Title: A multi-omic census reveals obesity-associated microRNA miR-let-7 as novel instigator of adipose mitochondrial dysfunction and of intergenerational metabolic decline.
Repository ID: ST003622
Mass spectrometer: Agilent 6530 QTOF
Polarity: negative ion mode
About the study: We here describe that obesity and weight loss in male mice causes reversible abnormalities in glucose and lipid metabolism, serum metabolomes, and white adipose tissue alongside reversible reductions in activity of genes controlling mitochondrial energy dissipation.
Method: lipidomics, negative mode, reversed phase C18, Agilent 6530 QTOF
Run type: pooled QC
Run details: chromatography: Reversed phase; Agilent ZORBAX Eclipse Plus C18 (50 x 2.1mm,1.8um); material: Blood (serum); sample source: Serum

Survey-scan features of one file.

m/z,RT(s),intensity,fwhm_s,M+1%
859.013,844,6.5e2,8,-
337.231,844,6.0e2,11,-
382.130,844,6.0e2,9,-
631.006,844,5.2e2,11,-
814.016,844,4.8e2,23,-
882.022,844,4.5e2,22,-
61.019,844,4.3e2,19,-
611.004,847,1.4e3,58,31
209.006,847,9.1e2,13,-
356.966,847,6.2e2,18,-
1176.981,847,5.6e2,16,-
401.128,847,5.5e2,13,-
169.020,847,5.3e2,21,-
292.199,847,5.0e2,16,-
1045.016,847,4.8e2,11,-
309.175,848,6.5e2,10,-
221.001,848,5.7e2,13,-
726.985,848,4.8e2,11,-
840.990,848,4.4e2,11,-
857.002,848,6.4e2,10,-
1340.988,848,4.7e2,7,-
1193.011,848,4.5e2,13,-
786.002,850,5.0e2,10,-
1208.041,850,4.9e2,10,-
381.231,850,4.2e2,11,-
341.108,851,9.6e2,27,-
253.219,851,8.3e2,11,-
226.979,851,6.4e2,20,-
367.029,851,5.0e2,16,-
1095.004,851,4.5e2,8,-
469.274,854,9.7e2,13,-
695.006,854,8.5e2,14,-
423.000,854,7.1e2,14,-
1038.026,854,6.9e2,18,-
241.096,854,6.9e2,11,-
212.102,854,6.5e2,13,-
512.979,854,4.6e2,15,-
1024.029,854,4.3e2,7,-
384.174,854,6.1e2,21,-
985.004,854,6.0e2,32,-
1020.008,854,5.3e2,11,-
1178.998,854,5.3e2,20,-
937.997,854,5.2e2,11,-
580.028,854,4.8e2,13,-
1141.012,854,4.6e2,13,-
991.019,854,4.4e2,7,-
284.266,854,4.2e2,13,-
554.014,855,1.4e3,9,-
775.003,855,8.7e2,40,-
464.132,855,7.4e2,13,-
486.990,855,7.1e2,70,-
161.042,855,5.5e2,11,-
1097.000,855,5.0e2,13,-
430.969,855,4.4e2,16,-
930.981,857,7.5e2,21,-
1023.009,857,4.4e2,19,-
594.974,858,4.8e2,8,-
101.018,861,8.4e2,14,-
142.119,861,7.5e2,8,-
